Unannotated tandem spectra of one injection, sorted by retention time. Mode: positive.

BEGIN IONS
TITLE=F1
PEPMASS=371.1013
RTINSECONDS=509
355.0797 17
303.0209 32
301.0694 22
300.0561 13
299.0608 53
288.0247 16
285.0074 84
281.0526 41
278.2527 15
268.9773 53
268.0026 23
266.9997 100
259.2424 12
229.1950 15
END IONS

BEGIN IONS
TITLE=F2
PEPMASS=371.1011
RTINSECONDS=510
303.0182 16
299.0623 53
287.0064 12
286.0111 23
285.0112 100
283.0271 15
282.0491 7
281.0500 24
269.9837 8
268.9792 39
266.9997 53
265.0192 13
250.9680 10
225.0415 11
END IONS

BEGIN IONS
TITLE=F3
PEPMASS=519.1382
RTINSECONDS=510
359.0233 10
346.9682 7
345.9761 12
344.9757 28
341.0181 6
326.9652 10
301.0614 7
300.0636 32
299.0610 100
283.0433 20
282.0696 7
281.0484 40
225.0399 8
223.0697 8
END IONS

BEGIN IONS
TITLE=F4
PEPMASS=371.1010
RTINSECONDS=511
303.0200 24
301.0604 8
300.0634 14
299.0621 50
287.0060 9
286.0103 27
285.0093 100
283.0292 13
281.0504 19
269.9760 9
268.9796 56
268.0050 8
266.9982 60
250.9686 10
END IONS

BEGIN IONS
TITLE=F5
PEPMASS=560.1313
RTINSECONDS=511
560.1312 100
358.0710 8
357.0670 11
302.0587 6
301.0605 9
300.0621 6
287.0080 10
286.0087 7
268.9937 5
228.0366 6
227.0400 8
226.0478 5
225.0571 5
224.0633 6
END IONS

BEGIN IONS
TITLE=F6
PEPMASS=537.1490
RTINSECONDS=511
357.0708 16
356.0695 32
355.0693 78
303.0187 12
300.0605 19
299.0615 64
286.0093 24
285.0100 100
281.0501 28
268.9806 17
266.9995 29
227.0223 13
225.0434 53
223.0628 39
END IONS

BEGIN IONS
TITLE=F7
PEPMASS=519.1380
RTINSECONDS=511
359.0228 23
346.9767 25
345.9824 26
344.9771 26
326.9641 22
302.0567 19
301.0640 28
300.0615 33
299.0614 100
283.0312 14
282.0518 20
281.0550 57
239.0939 33
225.0423 14
END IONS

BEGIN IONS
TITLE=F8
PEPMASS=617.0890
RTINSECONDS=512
614.5019 11
561.1368 40
560.1278 37
559.1331 100
502.3447 8
489.0578 13
482.4726 14
375.0540 10
311.1203 8
300.0599 12
299.0541 16
295.2654 11
267.9957 7
210.9954 11
END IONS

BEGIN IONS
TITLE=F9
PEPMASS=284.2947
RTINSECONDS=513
284.2918 100
228.2502 17
214.2198 9
209.1391 13
200.1958 11
END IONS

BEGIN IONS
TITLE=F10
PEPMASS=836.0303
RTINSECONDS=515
836.0298 100
833.6409 24
832.4072 24
796.9799 16
781.5684 16
780.5429 14
647.4596 16
591.2449 18
576.5059 68
575.4976 36
443.9884 14
309.1732 19
264.0272 15
239.1531 16
END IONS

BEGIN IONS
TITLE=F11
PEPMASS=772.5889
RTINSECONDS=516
770.6802 7
711.5175 13
630.5732 7
612.5376 8
589.5172 10
579.5427 10
576.5173 9
510.3698 7
464.8935 7
416.7157 7
339.1266 8
195.0038 7
185.0733 16
184.0733 100
END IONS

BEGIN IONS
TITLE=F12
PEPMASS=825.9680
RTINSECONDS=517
825.9631 100
823.5363 18
822.6346 19
671.2232 18
637.1301 17
581.9616 17
573.5137 17
545.3541 21
491.7983 21
469.3631 17
469.1988 17
462.2775 24
245.8974 21
245.0777 25
END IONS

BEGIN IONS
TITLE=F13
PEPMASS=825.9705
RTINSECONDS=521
825.9702 100
822.5813 14
771.3674 14
767.4797 20
739.3512 15
560.5431 13
551.3997 17
529.7925 16
345.8172 12
342.1495 13
292.7891 14
283.1721 15
277.1820 14
207.9972 14
END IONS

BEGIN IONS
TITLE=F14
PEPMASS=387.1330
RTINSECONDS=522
301.0548 14
300.0630 22
299.0610 100
283.0285 21
282.0531 7
281.0504 27
266.9972 5
266.0216 4
265.0184 7
225.0688 5
225.0428 8
209.0395 3
204.0001 4
192.9973 4
END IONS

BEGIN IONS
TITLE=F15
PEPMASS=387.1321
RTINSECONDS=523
304.0288 3
301.0630 14
300.0605 25
299.0614 100
285.0172 5
284.0311 10
283.0293 17
282.0540 10
281.0516 33
268.0100 4
266.9991 4
265.0198 6
227.0171 6
225.0438 10
END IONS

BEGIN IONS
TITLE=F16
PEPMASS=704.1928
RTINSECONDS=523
429.0880 35
360.0254 17
359.0294 24
357.0634 22
356.0671 16
355.0681 100
301.0628 16
300.0614 21
299.0621 81
285.0063 24
281.0520 17
225.0431 41
223.0647 47
184.0736 24
END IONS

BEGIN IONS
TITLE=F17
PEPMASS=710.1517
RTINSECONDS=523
710.1505 100
708.5396 4
589.5181 4
360.0263 4
359.0658 5
358.0636 8
357.0715 12
356.0707 8
301.0627 8
299.0595 8
281.0468 5
262.2542 4
229.0191 5
225.0411 8
END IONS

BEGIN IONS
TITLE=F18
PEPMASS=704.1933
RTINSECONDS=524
429.0878 33
373.0775 18
359.0270 22
357.0721 21
356.0720 24
355.0699 100
301.0627 14
300.0609 14
299.0616 54
285.0118 21
281.0505 16
225.0440 24
223.0635 58
184.0736 15
END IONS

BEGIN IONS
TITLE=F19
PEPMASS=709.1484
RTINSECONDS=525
709.1470 100
666.6146 8
523.4927 9
479.2990 9
361.0276 10
342.0154 15
331.2632 9
301.0568 14
300.0674 9
299.0717 10
286.0089 12
285.0106 9
266.9960 9
227.0325 8
END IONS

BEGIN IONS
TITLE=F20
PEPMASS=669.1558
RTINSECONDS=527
373.0775 39
357.0707 23
356.0784 25
355.0705 88
342.9951 14
301.0642 20
300.0648 22
299.0641 100
285.0056 38
281.0542 27
266.9991 17
227.0363 17
225.0452 26
223.0600 33
END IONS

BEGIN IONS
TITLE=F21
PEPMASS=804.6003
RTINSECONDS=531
801.7180 18
746.4697 20
745.5103 27
745.4761 17
625.5215 25
623.4896 47
622.4835 24
621.4838 31
452.9844 15
338.2481 21
274.0926 15
268.2726 15
267.1204 17
184.0723 100
END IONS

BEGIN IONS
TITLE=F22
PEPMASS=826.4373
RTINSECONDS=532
826.4421 100
824.6659 14
767.5258 16
643.5421 11
581.3182 10
561.4739 11
452.3311 13
391.3410 11
368.0909 11
337.1600 18
274.9607 10
254.8317 10
222.0812 11
184.0736 14
END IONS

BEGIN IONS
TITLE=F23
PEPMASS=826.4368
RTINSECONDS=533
826.4364 100
823.6232 26
786.3536 19
767.4902 31
711.5311 19
704.4316 19
693.9573 22
603.5413 22
577.5218 23
518.3481 24
361.0225 21
332.2567 24
247.0938 21
184.0695 26
END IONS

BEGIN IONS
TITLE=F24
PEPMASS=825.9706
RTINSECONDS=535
822.6560 72
822.5557 100
822.0275 63
768.5112 83
765.4892 87
728.5829 53
725.5025 64
668.9196 54
621.0701 55
604.5544 96
553.4916 52
551.5103 72
474.3758 59
386.2115 58
END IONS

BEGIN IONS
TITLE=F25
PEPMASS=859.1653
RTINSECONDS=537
859.1615 100
575.5038 9
489.0557 8
401.9808 6
360.0281 8
356.0745 9
355.1026 8
326.9752 12
297.2885 6
286.0079 7
284.0461 6
284.0158 6
283.0318 11
175.1416 6
END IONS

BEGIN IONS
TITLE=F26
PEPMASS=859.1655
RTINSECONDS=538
859.1647 100
717.4453 10
603.5266 18
577.6141 11
490.0479 15
420.0039 11
418.9846 10
416.0369 12
379.3294 9
357.0650 15
300.0578 12
283.0182 21
224.0683 10
223.0620 13
END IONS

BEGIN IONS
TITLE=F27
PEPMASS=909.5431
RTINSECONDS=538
909.5442 34
907.7686 17
906.6124 16
857.5742 16
633.2925 16
632.2600 77
631.2554 100
613.2417 26
333.1855 16
305.9756 43
265.1806 18
254.2523 16
203.0134 16
184.0699 29
END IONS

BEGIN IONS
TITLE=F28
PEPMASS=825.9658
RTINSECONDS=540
825.9769 100
822.0047 42
795.9500 33
769.4764 34
765.5549 33
645.5269 44
610.4816 28
589.4839 29
529.2198 35
499.2881 29
460.9383 31
439.2088 31
252.0453 49
184.0823 56
END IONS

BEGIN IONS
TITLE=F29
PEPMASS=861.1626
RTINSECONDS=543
861.1588 81
859.6401 12
859.4608 12
859.1586 100
858.4977 15
857.6517 8
841.3976 8
745.4758 9
601.5225 8
493.0455 10
374.0673 10
289.0776 8
283.0210 28
280.0243 10
END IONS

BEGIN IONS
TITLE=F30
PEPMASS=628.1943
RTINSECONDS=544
359.0286 33
357.0669 16
356.0703 36
355.0696 100
341.0194 15
303.0226 8
300.0627 11
299.0613 46
286.0093 10
285.0109 34
281.0519 13
266.9995 13
225.0427 30
223.0640 36
END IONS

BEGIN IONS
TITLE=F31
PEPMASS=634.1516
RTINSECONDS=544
634.1495 100
361.0261 6
359.0627 5
358.0688 11
357.0682 16
356.0704 9
355.0707 6
301.0624 9
300.0620 8
287.0047 8
286.0118 5
285.0065 5
227.0407 8
225.0464 5
END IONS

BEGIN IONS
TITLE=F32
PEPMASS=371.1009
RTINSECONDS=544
369.2374 7
368.4225 12
323.9983 8
303.0161 11
300.0667 20
299.0610 51
287.0042 7
286.0137 37
285.0106 100
283.0379 21
281.0501 19
268.9813 36
268.0017 13
266.9995 51
END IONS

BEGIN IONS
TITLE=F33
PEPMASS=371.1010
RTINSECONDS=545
303.0188 9
300.0632 20
299.0631 42
287.0035 10
286.0097 30
285.0115 100
283.0289 13
282.0503 7
281.0495 24
270.9802 8
268.9771 36
267.9967 8
266.9977 47
250.9658 6
END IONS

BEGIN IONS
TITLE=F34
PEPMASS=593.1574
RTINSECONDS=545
418.9942 30
357.0689 13
356.0705 24
355.0700 72
344.9765 25
303.0193 18
301.0527 15
299.0615 69
287.0059 17
285.0100 100
268.9761 22
267.0008 19
239.0947 58
221.0797 12
END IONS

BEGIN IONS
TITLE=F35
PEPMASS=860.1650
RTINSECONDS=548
860.1666 100
634.1500 4
478.0027 4
476.9883 4
420.9970 4
419.9872 7
415.0433 5
362.0255 4
360.0297 8
357.0612 5
356.0879 5
355.0658 6
299.0597 5
225.0432 5
END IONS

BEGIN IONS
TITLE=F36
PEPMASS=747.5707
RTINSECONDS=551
747.5757 98
745.5868 22
744.6223 14
635.4372 14
606.5590 20
605.5459 27
604.5383 32
603.5309 53
551.5036 17
414.3428 12
413.3651 12
319.1708 15
185.0718 13
184.0721 100
END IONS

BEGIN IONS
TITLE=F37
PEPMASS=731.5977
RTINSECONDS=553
729.5317 9
728.6259 10
728.4997 16
728.4754 16
603.5480 12
590.5195 17
589.5471 21
588.5671 10
576.5365 9
264.2328 9
222.1574 9
217.0336 10
184.0713 100
179.0073 9
END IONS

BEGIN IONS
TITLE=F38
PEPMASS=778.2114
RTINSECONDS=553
693.9980 11
430.0870 21
429.0905 40
359.0288 35
357.0703 17
356.0677 30
355.0681 100
299.0634 40
285.0116 25
281.0505 17
225.0444 33
224.0623 11
223.0625 49
184.0719 20
END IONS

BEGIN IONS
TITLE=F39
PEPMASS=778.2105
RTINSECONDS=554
693.9888 15
430.0883 21
429.0872 48
371.0974 14
359.0281 29
357.0684 18
356.0693 30
355.0706 100
300.0597 16
299.0612 63
285.0098 16
281.0526 18
225.0439 29
223.0623 47
END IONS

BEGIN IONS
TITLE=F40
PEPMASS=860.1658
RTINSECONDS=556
860.1647 100
418.0359 4
417.0380 5
415.0337 5
362.0207 4
361.0255 5
359.0306 9
358.0620 4
357.0636 5
356.0710 5
344.9740 5
343.0081 4
283.0145 4
281.0532 4
END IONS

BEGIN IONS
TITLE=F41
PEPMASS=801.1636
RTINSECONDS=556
779.7219 13
710.4949 14
545.2382 17
525.3839 17
477.0088 21
433.3732 12
359.0364 25
356.0724 20
355.0726 21
299.0615 32
297.2411 15
239.1185 14
239.0924 26
184.0723 100
END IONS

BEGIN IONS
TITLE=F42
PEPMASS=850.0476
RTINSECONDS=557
846.6845 4
846.6198 5
810.0103 6
809.0065 16
808.0040 100
690.6002 5
676.9800 4
589.5170 6
575.4993 4
475.0054 5
415.0359 5
359.0301 12
355.0722 11
184.0781 4
END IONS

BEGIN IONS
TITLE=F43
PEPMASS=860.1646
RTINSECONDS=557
860.1622 100
857.4590 8
690.6047 10
603.5377 8
418.9892 9
415.0399 8
374.0840 9
360.0536 8
360.0256 8
359.0332 11
356.0688 10
355.0818 8
269.1305 7
184.0711 9
END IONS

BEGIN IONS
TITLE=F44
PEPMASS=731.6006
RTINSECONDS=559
729.5903 7
729.4818 9
728.5022 9
603.5383 9
590.5502 9
589.5510 25
575.4952 11
534.9617 8
475.3721 6
409.3205 7
321.2826 7
279.1977 7
201.1544 7
184.0720 100
END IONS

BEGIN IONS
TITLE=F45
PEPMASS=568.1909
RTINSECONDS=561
356.0682 11
355.0708 34
310.3211 9
300.0664 28
299.0629 51
285.0098 30
282.2801 15
281.0535 15
267.0005 12
238.0819 9
237.0818 100
225.0445 21
224.0662 9
223.0629 43
END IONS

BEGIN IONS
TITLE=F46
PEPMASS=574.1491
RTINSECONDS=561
574.1478 100
445.3505 16
359.0708 27
357.0626 18
302.0483 19
297.2380 15
284.0388 15
282.0529 16
269.9828 18
269.0100 19
266.9981 20
240.1945 15
223.0707 22
213.1234 21
END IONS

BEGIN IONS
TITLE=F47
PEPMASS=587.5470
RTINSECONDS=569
587.5445 100
584.5917 3
584.5378 3
522.3453 3
483.3547 4
380.2558 3
369.2287 5
304.1638 2
251.0621 4
245.1068 4
205.0105 4
190.0695 5
END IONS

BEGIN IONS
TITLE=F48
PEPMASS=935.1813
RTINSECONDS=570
935.1753 87
933.6667 18
933.5765 76
933.1862 100
932.6927 22
932.5569 12
903.5522 23
902.5621 26
901.5391 15
829.5675 13
577.5068 12
492.0541 17
417.0351 15
356.0811 12
END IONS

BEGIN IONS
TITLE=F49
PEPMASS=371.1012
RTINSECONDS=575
303.0210 12
299.0632 39
286.0107 23
285.0084 100
283.0586 19
283.0371 19
282.0460 16
281.0511 23
269.9752 10
268.9768 43
268.0015 24
266.9997 49
225.0426 34
207.0362 14
END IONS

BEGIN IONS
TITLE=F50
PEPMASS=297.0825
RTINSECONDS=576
284.0271 9
283.0331 100
282.0482 29
281.0507 22
267.9981 28
267.0028 47
266.0147 12
265.0149 22
254.2815 10
248.9858 11
225.0405 15
210.9902 16
209.0067 13
207.0319 10
END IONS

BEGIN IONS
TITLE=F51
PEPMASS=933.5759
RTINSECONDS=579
933.5707 100
931.6927 16
931.5077 12
930.5166 9
902.6046 9
902.5436 9
901.6415 10
901.5539 16
874.5539 22
859.5646 12
656.3199 9
545.0260 10
325.9908 10
282.0939 9
END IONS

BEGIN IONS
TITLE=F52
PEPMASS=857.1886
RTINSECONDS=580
857.1812 100
432.0861 8
431.0876 12
430.0825 7
429.0912 7
361.0287 16
358.0652 9
357.0683 22
356.0660 10
355.0730 14
299.0627 13
286.0070 7
225.0426 8
223.0645 9
END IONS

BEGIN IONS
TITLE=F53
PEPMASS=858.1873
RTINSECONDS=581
858.1876 100
431.0813 5
371.1013 5
361.0256 7
359.0283 8
358.0741 9
357.0713 10
356.0693 13
355.0712 15
301.0547 9
300.0625 9
299.0610 13
224.0666 7
223.0629 10
END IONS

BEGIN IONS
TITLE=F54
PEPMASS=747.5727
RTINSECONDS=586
747.5717 100
745.6918 9
745.6487 8
745.5669 47
744.6521 6
635.4448 11
633.4305 8
605.5562 13
604.5325 10
589.5023 8
575.5082 9
574.4852 7
335.0870 6
184.0739 18
END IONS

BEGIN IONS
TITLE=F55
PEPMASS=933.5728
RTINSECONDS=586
933.5723 100
931.7125 19
931.5117 40
930.6943 18
930.5039 50
902.5579 20
901.5646 20
875.5767 13
835.6956 15
831.5672 13
717.5735 12
654.1946 15
490.1038 13
401.9985 15
END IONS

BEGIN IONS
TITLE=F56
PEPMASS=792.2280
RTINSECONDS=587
790.6138 15
732.6458 23
429.0886 26
373.0783 14
361.0240 14
359.0313 20
357.0658 15
356.0742 17
355.0685 100
340.3595 15
299.0612 64
285.0139 31
281.0479 30
184.0732 20
END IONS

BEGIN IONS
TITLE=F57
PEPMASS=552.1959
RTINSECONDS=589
359.0228 32
356.0716 35
355.0682 81
341.0205 19
301.0544 20
300.0656 29
299.0634 100
286.0076 20
285.0100 43
281.0519 44
266.9988 30
226.0426 33
225.0417 64
223.0638 62
END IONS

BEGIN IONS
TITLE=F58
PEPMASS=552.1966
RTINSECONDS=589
550.6241 48
356.0722 69
355.0697 59
301.0492 23
300.0591 26
299.0611 100
285.0100 80
282.2816 17
281.0504 24
268.9862 16
266.9992 49
227.0236 32
225.0409 49
223.0633 43
END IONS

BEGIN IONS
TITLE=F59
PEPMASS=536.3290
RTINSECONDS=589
534.5211 13
533.5840 12
533.4642 11
365.1643 68
309.1057 73
299.0665 21
283.2792 16
282.2797 53
281.2965 14
253.0410 100
237.1049 12
227.0204 10
177.0201 18
176.0318 15
END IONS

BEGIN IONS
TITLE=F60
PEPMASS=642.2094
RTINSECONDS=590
359.0321 23
357.0673 9
356.0699 22
355.0700 100
341.0156 9
301.0561 9
300.0637 13
299.0610 45
285.0109 29
282.0526 8
281.0499 17
266.9972 9
237.0783 60
223.0656 8
END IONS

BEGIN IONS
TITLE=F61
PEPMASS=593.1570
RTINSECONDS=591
418.9953 16
400.9875 19
357.0617 17
355.0688 78
303.0202 17
299.0586 63
285.0094 100
281.0522 21
268.9771 29
267.0006 28
239.0939 26
225.0428 19
223.0653 14
221.0849 23
END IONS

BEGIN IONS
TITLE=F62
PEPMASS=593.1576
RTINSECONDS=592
418.9951 40
400.9832 39
356.0709 38
355.0696 93
344.9747 22
336.3233 23
299.0611 100
285.0131 84
281.0511 45
267.9981 22
266.9992 46
239.0929 43
225.0439 30
221.0933 24
END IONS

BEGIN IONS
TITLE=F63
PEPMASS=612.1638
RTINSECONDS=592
357.0655 12
356.0705 27
355.0692 88
300.0640 20
299.0615 100
285.0103 46
281.0490 36
268.9774 11
266.9994 11
239.0943 21
226.0461 13
225.0444 38
223.0645 44
207.0360 14
END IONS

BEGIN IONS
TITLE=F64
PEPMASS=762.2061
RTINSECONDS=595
760.6073 21
475.0107 28
400.9795 36
360.0375 27
359.0334 36
356.0714 39
355.0707 100
341.0187 23
299.0638 33
285.0110 36
224.0666 31
203.1767 23
195.0076 25
184.0736 71
END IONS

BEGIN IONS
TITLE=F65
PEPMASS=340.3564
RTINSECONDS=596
340.3544 100
338.3393 9
337.3634 5
282.1572 6
275.0412 6
257.2702 14
256.2669 10
242.2571 11
232.1766 7
195.9564 5
END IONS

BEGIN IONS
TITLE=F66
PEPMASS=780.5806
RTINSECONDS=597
780.5794 11
724.6379 29
723.6318 87
722.6196 100
694.9954 24
693.9940 69
533.3381 12
429.0997 11
355.0698 15
301.2922 12
235.0658 13
225.0645 13
195.0018 12
184.0718 40
END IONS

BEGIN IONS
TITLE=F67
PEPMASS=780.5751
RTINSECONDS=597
778.5850 11
777.8626 11
724.6309 33
723.6364 46
722.6288 100
693.9880 87
602.4634 12
577.4288 12
512.4376 14
508.3180 13
499.3289 10
410.2074 11
356.0695 11
184.0700 37
END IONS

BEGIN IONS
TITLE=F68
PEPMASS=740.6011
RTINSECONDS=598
737.5722 21
719.7534 18
602.5200 22
551.4949 30
549.4764 26
409.3823 22
393.3567 17
359.0274 21
302.2243 19
259.2408 27
257.0685 20
246.0877 17
241.0749 24
239.0556 100
END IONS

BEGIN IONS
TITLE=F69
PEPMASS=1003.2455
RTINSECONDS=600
563.0729 35
490.0515 39
489.0544 42
429.0854 33
418.9999 34
416.0337 31
415.0384 100
371.0968 54
359.0315 61
357.0433 36
356.0729 30
355.0695 100
299.0605 34
223.0627 36
END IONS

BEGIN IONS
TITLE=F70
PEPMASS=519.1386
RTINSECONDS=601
415.0390 5
361.0254 6
359.0291 12
345.9731 8
344.9750 37
341.0188 6
326.9661 13
301.0550 12
300.0609 31
299.0609 100
283.0299 6
281.0498 34
239.0943 5
225.0446 7
END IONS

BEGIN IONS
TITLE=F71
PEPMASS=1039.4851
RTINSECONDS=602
874.6158 1
874.5707 3
873.5750 13
872.5770 53
871.5719 100
737.6176 1
594.2776 6
593.2738 17
592.2725 5
563.0739 2
535.2455 1
533.7372 1
533.2552 5
299.0599 1
END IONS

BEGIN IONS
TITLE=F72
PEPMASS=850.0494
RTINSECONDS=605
847.6461 11
846.6392 4
811.0110 3
809.0062 27
807.9994 100
705.4945 3
664.4655 3
547.4678 4
534.3530 3
494.2253 3
361.2227 4
323.2167 3
297.2242 3
255.2082 3
END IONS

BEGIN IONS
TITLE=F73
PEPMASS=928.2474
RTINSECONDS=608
924.0156 59
649.1960 25
445.1210 32
429.0899 43
373.0946 23
372.1001 21
371.0986 90
357.0667 30
356.0692 47
355.0681 100
300.0595 30
299.0617 41
297.0817 25
223.0634 54
END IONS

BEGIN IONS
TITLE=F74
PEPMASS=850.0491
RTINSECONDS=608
847.6469 11
846.6377 12
846.5908 3
808.9951 7
808.0012 100
745.4011 3
705.5024 3
678.4381 3
600.4528 3
356.0711 3
331.1553 3
323.2382 3
277.2115 3
184.0560 4
END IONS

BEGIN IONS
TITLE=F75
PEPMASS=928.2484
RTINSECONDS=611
925.7117 31
924.0111 100
651.1760 38
650.1830 53
649.1899 79
648.1916 29
589.1774 32
503.1018 29
430.0972 38
429.0854 72
372.0977 51
357.0730 51
355.0673 85
223.0632 40
END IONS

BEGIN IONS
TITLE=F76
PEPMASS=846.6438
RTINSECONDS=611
846.6507 39
809.0021 7
808.0059 100
732.5399 5
730.5392 5
675.9869 10
591.4947 6
579.4088 5
564.2963 6
443.1985 5
399.3992 8
326.0706 7
272.1078 6
175.1435 6
END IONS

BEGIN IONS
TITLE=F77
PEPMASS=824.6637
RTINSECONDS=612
822.0303 18
821.9556 14
821.5283 25
652.2951 14
610.4690 38
537.3851 14
499.3488 20
480.3328 100
407.2650 14
405.3485 15
368.2109 22
356.0723 14
340.2157 15
211.2031 17
END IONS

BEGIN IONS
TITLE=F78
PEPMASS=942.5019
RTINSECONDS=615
942.4990 100
759.5896 11
588.4319 11
582.2463 12
549.4996 12
518.3297 13
445.0975 11
441.1692 10
439.1465 10
423.1609 12
392.2119 10
369.0754 13
360.0305 10
239.2402 10
END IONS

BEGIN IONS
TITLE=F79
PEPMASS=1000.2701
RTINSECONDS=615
871.5742 31
539.2770 23
429.0904 32
373.0990 31
371.1109 35
361.0291 26
360.0303 32
356.0683 68
355.0665 100
300.0611 46
299.0586 51
281.0483 19
223.0639 39
193.1246 19
END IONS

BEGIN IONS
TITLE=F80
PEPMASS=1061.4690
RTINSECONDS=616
894.5525 100
893.5723 57
872.5923 22
871.5643 27
616.2608 23
615.2816 69
614.2487 18
601.5134 24
540.2471 82
539.3134 18
539.2361 62
372.1118 16
357.0669 16
223.0625 21
END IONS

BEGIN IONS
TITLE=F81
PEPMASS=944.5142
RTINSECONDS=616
944.5148 86
942.7518 18
942.7079 27
942.4970 100
941.7228 31
885.5906 13
789.3671 17
421.1439 19
358.0635 15
335.1444 13
269.2223 17
265.0439 18
245.1857 16
205.1603 18
END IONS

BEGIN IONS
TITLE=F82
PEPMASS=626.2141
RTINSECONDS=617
359.0270 34
357.0658 27
356.0726 33
355.0690 100
341.0258 13
299.0627 55
286.0114 22
285.0089 27
281.0548 16
266.9971 17
227.0237 11
226.0424 12
225.0416 52
223.0627 25
END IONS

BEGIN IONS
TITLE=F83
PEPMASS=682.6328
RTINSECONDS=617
665.6162 20
664.6219 30
359.0456 21
355.0693 100
300.2865 17
299.0627 77
285.0081 26
281.0519 47
280.2650 33
276.1807 18
262.2467 25
227.0245 27
225.0400 29
223.0635 75
END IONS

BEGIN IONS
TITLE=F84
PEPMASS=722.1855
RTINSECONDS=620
722.1868 69
362.0265 32
361.0273 76
360.0301 39
359.0293 32
358.0742 47
357.0647 100
356.0712 62
355.0705 79
301.0597 42
299.0608 47
239.0742 34
238.0784 40
237.0791 80
END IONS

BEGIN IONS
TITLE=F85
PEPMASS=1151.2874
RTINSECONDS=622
871.5923 26
549.0273 31
489.0584 43
447.1228 28
429.0895 46
415.0389 52
373.0821 34
372.1046 31
371.0940 30
359.0192 28
356.0691 56
355.0664 100
299.0631 53
223.0650 70
END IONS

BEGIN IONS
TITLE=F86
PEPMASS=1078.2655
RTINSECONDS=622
489.0546 51
431.0659 26
429.0880 39
417.0365 22
416.0383 24
415.0362 100
371.0995 40
359.0317 28
357.0521 32
356.0722 23
355.0715 58
341.0185 19
299.0631 26
223.0632 30
END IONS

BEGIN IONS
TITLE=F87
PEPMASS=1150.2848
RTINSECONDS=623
637.0984 29
563.0704 32
490.0545 24
489.0511 70
475.0248 25
430.0871 28
429.0860 47
400.9858 30
372.1071 23
371.0981 67
357.0630 26
356.0694 65
355.0668 100
299.0609 42
END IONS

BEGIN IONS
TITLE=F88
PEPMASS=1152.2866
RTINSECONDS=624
565.0778 16
564.0876 19
563.0764 30
505.0901 17
490.0521 33
489.0544 43
475.0036 19
429.0866 41
415.0389 18
371.0993 70
356.0714 37
355.0690 100
239.0917 24
223.0656 21
END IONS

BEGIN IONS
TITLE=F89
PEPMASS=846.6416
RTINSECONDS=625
846.6426 93
844.6757 7
844.0503 11
843.6609 6
843.1559 8
809.0034 22
807.9982 100
734.5135 7
705.5013 13
675.9758 8
575.4955 8
433.3028 8
245.2257 8
193.1665 7
END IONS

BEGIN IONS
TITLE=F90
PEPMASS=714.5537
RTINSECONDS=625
714.5483 21
595.4731 7
575.4983 12
434.3091 31
433.3069 100
359.0206 10
356.0692 6
355.0693 16
341.0192 7
300.0631 6
299.0623 7
297.0824 8
282.2743 7
237.0817 19
END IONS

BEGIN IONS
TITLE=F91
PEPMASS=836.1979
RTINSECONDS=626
608.9812 36
536.9609 28
489.0501 48
475.0099 60
420.0032 31
418.9958 61
359.0253 39
357.0624 60
355.0695 100
344.9745 27
299.0601 55
281.0484 54
240.0940 45
223.0640 27
END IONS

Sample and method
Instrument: maXis
Run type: blank
Method: C18 reversed phase, ESI, maXis Q-TOF
Study: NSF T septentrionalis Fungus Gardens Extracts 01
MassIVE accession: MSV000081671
